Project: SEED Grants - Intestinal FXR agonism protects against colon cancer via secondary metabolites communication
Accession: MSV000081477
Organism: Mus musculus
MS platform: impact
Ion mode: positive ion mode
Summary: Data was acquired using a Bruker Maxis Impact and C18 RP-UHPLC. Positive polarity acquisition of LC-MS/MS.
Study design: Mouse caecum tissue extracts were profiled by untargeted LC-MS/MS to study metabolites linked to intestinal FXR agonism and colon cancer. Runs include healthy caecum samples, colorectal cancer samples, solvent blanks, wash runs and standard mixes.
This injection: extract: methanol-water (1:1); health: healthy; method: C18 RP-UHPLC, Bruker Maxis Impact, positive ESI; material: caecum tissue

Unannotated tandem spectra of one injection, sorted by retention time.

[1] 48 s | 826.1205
146.060:2 188.070:30 189.073:4 205.096:9 622.029:100 623.031:14

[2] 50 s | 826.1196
146.059:2 188.070:31 189.073:4 205.097:8 622.029:100 623.031:14

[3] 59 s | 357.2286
105.034:6 114.052:7 114.090:5 130.066:100 138.055:10 139.083:10 144.079:6 153.067:6 154.088:5 169.098:8 170.069:8 174.101:5 188.064:7 196.095:6 213.126:5 225.065:5 225.101:5 241.121:7 262.078:6 292.112:8 298.151:23 357.229:48

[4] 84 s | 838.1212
144.081:13 145.085:3 217.096:21 218.100:4 258.142:2 317.119:2 527.152:2 622.029:100 622.167:2 623.031:14 639.441:2 768.084:2

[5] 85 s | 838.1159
144.080:15 215.140:2 217.095:18 218.102:5 261.064:2 616.049:2 621.971:2 622.027:100 623.028:13

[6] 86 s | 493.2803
112.112:9 176.147:6 198.163:11 208.095:9 213.180:8 237.097:7 240.178:6 251.068:9 253.127:6 265.086:10 266.083:6 280.082:6 284.101:8 286.981:7 348.127:7 348.159:7 396.005:6 419.204:10 464.250:8 465.247:14 476.259:17 493.282:100

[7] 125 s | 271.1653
96.046:10 96.084:6 110.060:6 126.091:8 136.075:33 144.080:6 144.102:11 145.071:8 148.074:6 152.072:7 160.051:7 172.126:6 174.036:6 177.099:7 182.083:6 182.110:6 186.043:7 187.110:7 206.073:8 224.122:6 265.135:6 271.164:100

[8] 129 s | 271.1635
98.123:7 100.072:7 105.035:6 119.084:8 134.105:6 136.077:10 144.103:11 151.083:6 152.064:8 154.087:10 160.108:8 164.055:8 168.068:10 170.924:7 171.113:16 179.097:7 180.122:7 201.083:6 218.112:9 227.096:6 253.156:9 271.164:100

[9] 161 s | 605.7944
129.100:12 157.060:9 200.089:11 201.123:100 202.130:20 212.108:15 215.136:10 226.118:9 229.101:12 240.100:10 268.077:12 296.107:10 298.146:12 316.131:9 334.183:9 336.141:11 344.172:9 358.180:11 493.270:14 516.866:9 566.701:11 595.799:9

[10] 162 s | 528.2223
129.102:10 133.054:10 136.063:19 150.079:73 151.079:7 164.056:100 171.112:7 213.128:9 229.095:6 231.094:7 262.108:7 282.079:7 318.114:8 351.177:7 362.083:36 363.092:13 410.700:7 421.900:6 428.140:6 452.158:7 486.743:12 521.177:7

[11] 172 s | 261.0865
103.054:100 104.056:12 107.051:15 113.038:17 121.064:6 129.072:5 131.054:7 139.052:10 144.078:6 151.083:5 154.019:5 160.095:7 160.121:5 171.008:5 176.019:6 191.037:6 206.043:6 213.099:6 214.047:5 214.109:7 215.078:6 245.050:7

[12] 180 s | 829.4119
207.064:11 240.095:44 241.085:12 258.106:32 259.091:18 310.173:12 339.198:11 340.184:15 351.126:15 368.156:74 369.146:21 387.151:15 466.277:14 497.201:37 498.206:18 499.203:12 542.251:11 565.345:16 568.199:12 622.028:11 626.235:15 829.410:100
